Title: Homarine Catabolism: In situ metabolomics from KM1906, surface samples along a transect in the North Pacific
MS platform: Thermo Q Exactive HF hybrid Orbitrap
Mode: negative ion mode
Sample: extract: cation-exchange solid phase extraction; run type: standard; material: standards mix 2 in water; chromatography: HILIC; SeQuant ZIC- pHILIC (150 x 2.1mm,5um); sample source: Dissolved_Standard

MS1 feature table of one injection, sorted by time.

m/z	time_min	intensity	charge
314.889	14.66	9.3e4	-
172.007	14.66	7.3e4	-
274.897	14.68	6.2e4	-
236.912	14.69	1.7e5	-
146.097	14.69	8.4e4	-
406.903	14.69	8.2e4	-
276.932	14.71	8.2e4	-
115.075	14.72	2.6e5	-
237.124	14.72	8.3e4	-
61.001	14.74	3.0e5	-
78.958	14.74	7.6e4	-
362.051	14.74	6.6e4	-
124.048	14.74	4.7e4	-
88.003	14.76	5.6e4	-
140.965	14.77	8.9e4	-
233.924	14.77	5.8e4	-
63.961	14.77	5.5e4	-
145.051	14.79	2.1e5	-
171.067	14.79	1.3e5	-
121.051	14.79	1.2e5	-
61.001	14.80	3.4e5	-
212.130	14.80	1.4e5	-
313.931	14.80	8.5e4	-
150.001	14.80	6.8e4	-
235.953	14.82	1.5e5	-
212.015	14.82	1.1e5	-
206.163	14.83	6.5e4	-
129.055	14.83	6.2e4	-
71.013	14.83	5.0e4	-
107.035	14.85	3.5e5	-
91.029	14.85	3.5e5	-
65.013	14.85	2.9e5	-
82.029	14.85	1.9e5	-
81.045	14.85	9.4e4	-
90.009	14.85	7.6e4	-
68.013	14.87	3.0e5	-
92.024	14.87	2.7e5	-
120.056	14.87	1.4e5	-
107.024	14.87	1.4e5	-
95.024	14.87	1.3e5	-
111.055	14.87	1.3e5	-
163.062	14.87	1.2e5	-
159.067	14.87	1.1e5	-
134.035	14.87	1.1e5	-
82.040	14.87	1.1e5	-
110.035	14.87	1.0e5	-
108.019	14.87	1.0e5	-
130.040	14.87	1.0e5	-
124.051	14.87	8.5e4	-
96.008	14.87	6.5e4	-
87.008	14.88	9.0e4	-
136.051	14.91	1.8e5	-
148.051	14.91	1.7e5	-
122.035	14.91	1.5e5	-
123.055	14.91	1.3e5	-
131.035	14.91	1.2e5	-
234.983	14.91	1.2e5	-
213.001	14.91	1.2e5	-
105.045	14.91	1.2e5	-
121.040	14.91	9.1e4	-
86.024	14.91	7.7e4	-
358.881	14.91	7.4e4	-
219.175	14.91	5.3e4	-
93.972	14.93	2.2e5	-
212.240	14.93	1.5e5	-
193.023	14.94	9.6e4	-
79.956	14.96	1.1e5	-
165.018	14.96	7.3e4	-
93.017	14.96	5.3e4	-
294.993	14.99	1.1e5	-
294.912	15.01	1.3e5	-
184.975	15.01	1.0e5	-
228.940	15.02	2.4e5	-
223.998	15.02	2.0e5	-
61.001	15.04	2.0e5	-
172.007	15.04	7.1e4	-
314.887	15.04	6.2e4	-
199.170	15.05	9.0e4	-
360.971	15.07	9.7e4	-
88.003	15.07	5.9e4	-
134.960	15.07	4.0e4	-
114.933	15.08	1.0e5	-
215.082	15.08	7.1e4	-
83.024	15.10	3.4e5	-
91.029	15.10	2.1e5	-
121.051	15.10	1.3e5	-
135.035	15.10	8.6e4	-
398.873	15.10	6.9e4	-
93.017	15.10	6.2e4	-
121.040	15.10	5.9e4	-
102.055	15.10	5.3e4	-
212.240	15.13	1.1e5	-
338.989	15.15	2.8e5	-
212.235	15.15	2.0e5	-
112.998	15.15	5.4e4	-
300.904	15.16	9.8e4	-
102.027	15.16	9.0e4	-
313.931	15.18	6.4e4	-
143.071	15.18	6.2e4	-
124.049	15.18	4.8e4	-
292.892	15.19	9.7e4	-
63.961	15.19	8.0e4	-
233.924	15.19	6.1e4	-
140.977	15.21	5.9e4	-
83.024	15.22	3.5e5	-
68.013	15.22	1.5e5	-
118.040	15.22	8.9e4	-
155.946	15.22	8.4e4	-
227.007	15.22	7.6e4	-
88.987	15.22	6.7e4	-
120.056	15.24	1.7e5	-
334.896	15.24	8.6e4	-
350.860	15.24	8.3e4	-
171.067	15.24	6.8e4	-
97.040	15.24	6.8e4	-
257.925	15.24	5.8e4	-
123.957	15.24	3.8e4	-
74.992	15.25	9.1e4	-
328.879	15.25	8.6e4	-
216.921	15.25	8.2e4	-
290.894	15.27	5.3e4	-
140.965	15.29	6.1e4	-
146.024	15.29	5.3e4	-
198.954	15.30	1.3e5	-
204.913	15.32	9.6e4	-
638.031	15.33	8.5e4	-
420.855	15.35	6.0e4	-
274.881	15.36	6.8e4	-
211.912	15.38	3.1e5	-
61.017	15.38	2.9e5	-
212.241	15.38	1.2e5	-
246.930	15.40	5.3e4	-
112.998	15.40	4.3e4	-
238.870	15.41	6.7e4	-
206.950	15.43	7.6e4	-
292.891	15.43	6.0e4	-
186.078	15.43	5.9e4	-
284.268	15.43	5.3e4	-
158.934	15.43	4.3e4	-
165.018	15.44	7.9e4	-
268.924	15.44	5.3e4	-
137.940	15.46	1.0e5	-
96.008	15.46	5.9e4	-
300.904	15.47	6.6e4	-
162.066	15.47	6.1e4	-
398.873	15.49	7.7e4	-
147.067	15.49	5.7e4	-
215.082	15.49	5.5e4	-
111.019	15.50	5.0e4	-
328.879	15.52	6.3e4	-
257.925	15.52	6.2e4	-
92.049	15.54	2.3e5	-
211.278	15.54	1.9e5	-
112.998	15.54	9.7e4	-
61.115	15.55	2.3e5	-
212.876	15.55	1.7e5	-
227.004	15.55	1.2e5	-
220.936	15.55	7.6e4	-
157.011	15.57	8.7e4	-
237.124	15.58	9.0e4	-
215.082	15.58	7.8e4	-
111.008	15.58	4.4e4	-
159.067	15.60	8.9e4	-
110.035	15.60	8.2e4	-
111.055	15.60	8.0e4	-
124.050	15.60	7.9e4	-
115.075	15.61	2.7e5	-
273.883	15.61	9.8e4	-
93.019	15.61	8.3e4	-
88.003	15.61	7.2e4	-
233.924	15.61	6.4e4	-
212.235	15.63	2.2e5	-
118.040	15.63	1.1e5	-
111.019	15.63	5.2e4	-
212.131	15.64	1.7e5	-
212.017	15.64	1.6e5	-
78.958	15.64	7.6e4	-
74.993	15.64	7.6e4	-
150.001	15.64	6.6e4	-
206.163	15.64	5.5e4	-
138.019	15.66	1.1e5	-
107.024	15.66	8.7e4	-
93.008	15.66	7.6e4	-
146.097	15.66	7.6e4	-
313.931	15.66	7.3e4	-
140.977	15.66	5.3e4	-
144.056	15.66	5.0e4	-
128.071	15.67	1.8e5	-
215.082	15.67	7.1e4	-
61.002	15.69	1.8e5	-
135.944	15.70	2.6e5	-
187.144	15.70	1.6e5	-
107.043	15.70	1.0e5	-
175.062	15.70	1.0e5	-
283.629	15.72	8.2e4	-
436.858	15.72	5.5e4	-
148.025	15.73	8.4e4	-
129.055	15.75	7.4e4	-
132.056	15.77	3.5e5	-
171.067	15.77	1.3e5	-
